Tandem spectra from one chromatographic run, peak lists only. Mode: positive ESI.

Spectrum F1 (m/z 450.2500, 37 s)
above 50% of base peak: 263.175, 366.203
10-50%: 86.097, 150.091, 164.107, 194.118, 198.112, 212.128, 216.123, 230.139, 253.118, 291.170, 293.186, 311.196, 378.203, 396.213
below 10%: 96.044, 130.086, 180.102, 185.165, 196.133, 213.160, 249.160, 265.191, 275.175, 283.129, 298.176, 303.170, 321.181, 329.206, 330.213, 432.235, 450.244

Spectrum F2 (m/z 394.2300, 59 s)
above 50% of base peak: 310.183
10-50%: 86.097, 165.110, 197.137, 231.142, 340.195, 358.205, 376.216
below 10%: 87.100, 164.107, 196.097, 196.133, 197.100, 213.132, 230.139, 231.170, 232.174, 264.179, 309.180, 322.184

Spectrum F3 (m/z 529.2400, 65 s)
above 50% of base peak: 188.071
10-50%: 146.060, 205.097

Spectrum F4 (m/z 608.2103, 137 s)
above 50% of base peak: 203.081
10-50%: 157.076, 170.081, 372.155
below 10%: 130.065, 355.129

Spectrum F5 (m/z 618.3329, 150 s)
above 50% of base peak: 229.155
10-50%: 86.096, 200.139, 217.134, 242.150, 377.183
below 10%: 120.081, 176.106, 183.112, 194.118, 195.076, 245.128, 263.139, 270.145, 306.143, 308.159, 309.144, 326.170, 336.154, 342.240, 354.165, 390.188, 422.227, 534.294, 582.220

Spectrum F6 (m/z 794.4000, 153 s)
above 50% of base peak: 539.250
10-50%: 86.096, 126.055, 136.076, 233.128, 261.123, 442.198
below 10%: 98.060, 116.071, 167.119, 169.098, 195.113, 229.155, 240.135, 244.128, 279.134, 345.146, 376.189

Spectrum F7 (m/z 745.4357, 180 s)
above 50% of base peak: 229.155
10-50%: 86.097, 207.077, 209.092, 219.077, 237.087, 255.097, 273.108, 304.165, 320.160, 342.239, 350.171, 386.192, 433.243, 463.254
below 10%: 179.082, 183.150, 211.144, 227.103, 242.150, 245.081, 322.177, 332.161, 340.186, 368.184, 481.261, 499.275, 691.408

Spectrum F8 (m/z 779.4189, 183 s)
above 50% of base peak: 263.139
10-50%: 86.096, 292.165, 305.148, 320.161, 322.176, 332.160, 340.187, 350.171, 368.182, 376.222, 433.245, 463.255
below 10%: 126.055, 164.107, 179.082, 192.065, 194.117, 197.128, 209.092, 209.128, 212.128, 225.123, 227.103, 239.138, 275.139, 287.138, 323.161, 333.144, 358.196, 386.191, 445.243, 481.267, 499.277, 517.287, 725.385

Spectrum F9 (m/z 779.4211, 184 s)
above 50% of base peak: 263.139
10-50%: 86.097, 209.128, 239.139, 292.165, 305.148, 320.161, 322.176, 332.160, 340.187, 350.171, 368.181, 376.223, 433.246, 463.256
below 10%: 162.055, 164.106, 179.082, 192.065, 194.117, 197.128, 209.092, 212.128, 220.061, 221.129, 227.103, 230.139, 242.150, 275.137, 287.139, 304.164, 315.133, 333.144, 386.192, 499.275, 725.384

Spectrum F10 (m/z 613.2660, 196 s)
above 50% of base peak: 147.044, 204.102
10-50%: 218.118, 275.175, 421.212, 613.265
below 10%: 112.112

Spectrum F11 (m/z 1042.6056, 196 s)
above 50% of base peak: 183.149, 207.077, 211.144, 229.155, 237.087, 298.176, 350.171, 526.323
10-50%: 86.096, 157.097, 185.092, 201.124, 209.093, 219.077, 255.097, 273.108, 280.166, 304.166, 316.187, 320.161, 322.176, 332.162, 386.192, 433.242, 463.257
below 10%: 179.082, 188.092, 227.102, 245.113, 368.183, 411.259, 445.248, 499.275, 508.310, 639.407, 742.415

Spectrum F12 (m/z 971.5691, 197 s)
above 50% of base peak: 183.149, 211.144, 229.155, 251.139, 279.134, 298.176, 526.324
10-50%: 86.096, 157.097, 185.092, 201.123, 221.129, 249.123, 269.149, 280.164, 287.160, 297.144, 316.185, 362.208, 392.218
below 10%: 143.118, 174.076, 229.177, 270.181, 411.260, 639.413, 671.374, 689.384

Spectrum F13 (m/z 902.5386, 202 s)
above 50% of base peak: 902.532
10-50%: 447.189, 448.192, 477.197, 478.199, 789.448
below 10%: 86.096, 177.055, 207.065, 225.084, 269.213, 410.906, 559.358, 646.392

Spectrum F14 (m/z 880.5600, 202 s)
above 50% of base peak: 86.097, 183.149, 229.154, 526.325
10-50%: 185.092, 211.144, 242.150, 298.177, 316.186, 477.199, 652.403
below 10%: 146.061, 177.055, 226.120, 280.165, 403.799, 420.450, 424.293, 565.370, 660.676

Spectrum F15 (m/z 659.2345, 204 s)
above 50% of base peak: 181.050
10-50%: 86.097, 233.081, 263.138, 279.087, 284.196, 385.129, 415.139
below 10%: 167.071, 177.055, 199.181, 207.065, 221.082, 235.097

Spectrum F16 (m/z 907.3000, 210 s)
above 50% of base peak: 205.047
10-50%: 455.132, 469.144, 907.295
below 10%: 86.096, 91.926, 96.944, 198.973, 224.062, 355.842, 447.515, 612.845

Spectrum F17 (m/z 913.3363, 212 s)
above 50% of base peak: 463.184
10-50%: 242.079, 287.137, 913.336
below 10%: 106.026, 256.094

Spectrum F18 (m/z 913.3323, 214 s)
above 50% of base peak: 463.184, 913.336
10-50%: 242.079, 287.136
below 10%: 106.026, 120.081, 137.069, 256.093, 459.291

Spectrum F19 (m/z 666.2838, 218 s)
above 50% of base peak: 666.276
10-50%: 440.144, 441.148
below 10%: 86.097, 217.046, 402.124, 425.121, 426.124

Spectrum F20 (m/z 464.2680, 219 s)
above 50% of base peak: 293.211
10-50%: 109.101, 151.112, 173.117
below 10%: 95.086, 99.080, 119.086, 122.027, 137.096, 155.107, 177.127, 195.138, 275.200

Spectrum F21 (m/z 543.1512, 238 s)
above 50% of base peak: 163.039, 169.049
10-50%: 86.097, 145.028, 177.054
below 10%: 91.928, 93.033, 99.044, 109.028, 127.039, 252.034, 265.243, 379.709

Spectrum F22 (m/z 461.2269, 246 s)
above 50% of base peak: 148.998, 335.219
10-50%: 461.227

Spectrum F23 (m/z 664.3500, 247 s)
above 50% of base peak: 151.112, 307.226
10-50%: 137.096, 162.022, 177.127, 179.048, 233.059, 275.200, 293.211, 308.090
below 10%: 76.022, 99.081, 109.101

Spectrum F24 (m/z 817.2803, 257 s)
above 50% of base peak: 177.055
10-50%: 145.029
below 10%: 118.886, 181.050, 191.071, 401.120, 592.254, 653.246, 769.806, 777.443, 802.047, 809.904

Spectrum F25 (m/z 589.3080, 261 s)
above 50% of base peak: 295.092
10-50%: 197.055, 589.312

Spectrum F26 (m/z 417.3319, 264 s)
above 50% of base peak: 86.060, 145.097, 167.070, 316.286, 334.296, 417.326
10-50%: 98.060, 102.055, 128.071, 181.050, 298.275, 364.285, 399.323
below 10%: 81.070, 93.070, 123.118, 126.055, 184.097, 191.070, 212.797, 280.264, 346.275

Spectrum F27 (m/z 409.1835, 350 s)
above 50% of base peak: 116.053, 172.115
10-50%: 204.088

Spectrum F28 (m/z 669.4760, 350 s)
above 50% of base peak: 669.469
10-50%: 246.149, 317.209, 336.143
below 10%: 101.088, 139.905, 234.148, 244.133, 262.143, 280.156, 290.140, 312.173, 373.235, 447.335

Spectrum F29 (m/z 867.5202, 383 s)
above 50% of base peak: 799.534
10-50%: 519.292, 521.308

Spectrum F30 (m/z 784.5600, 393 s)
above 50% of base peak: 184.073
10-50%: 86.097, 313.273, 335.258
below 10%: 81.070

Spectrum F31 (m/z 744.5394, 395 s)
above 50% of base peak: 744.539
10-50%: 572.390, 684.512
below 10%: 174.155, 175.076, 216.138, 244.134, 253.107, 257.003, 496.692, 632.409

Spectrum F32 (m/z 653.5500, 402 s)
above 50% of base peak: 264.123, 282.133
10-50%: 163.112, 190.122, 192.138, 218.118, 236.128
below 10%: 107.049, 150.092, 165.127, 168.102

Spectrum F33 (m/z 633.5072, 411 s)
above 50% of base peak: 349.235, 633.506
10-50%: 249.147
below 10%: 335.220

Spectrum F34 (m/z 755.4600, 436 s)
above 50% of base peak: 755.458
10-50%: 156.964, 325.212, 475.221
below 10%: 114.926, 149.197, 311.264, 453.239, 458.293

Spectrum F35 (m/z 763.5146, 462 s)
above 50% of base peak: 101.071
10-50%: 120.966, 164.008
below 10%: 622.489, 763.510

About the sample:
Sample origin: Zea mays, Bacillus subtilis
MS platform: Q-Exactive
Preparation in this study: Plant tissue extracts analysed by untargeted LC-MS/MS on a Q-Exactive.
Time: time point T2
Material: seed
Data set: Corn Time Laps II
MassIVE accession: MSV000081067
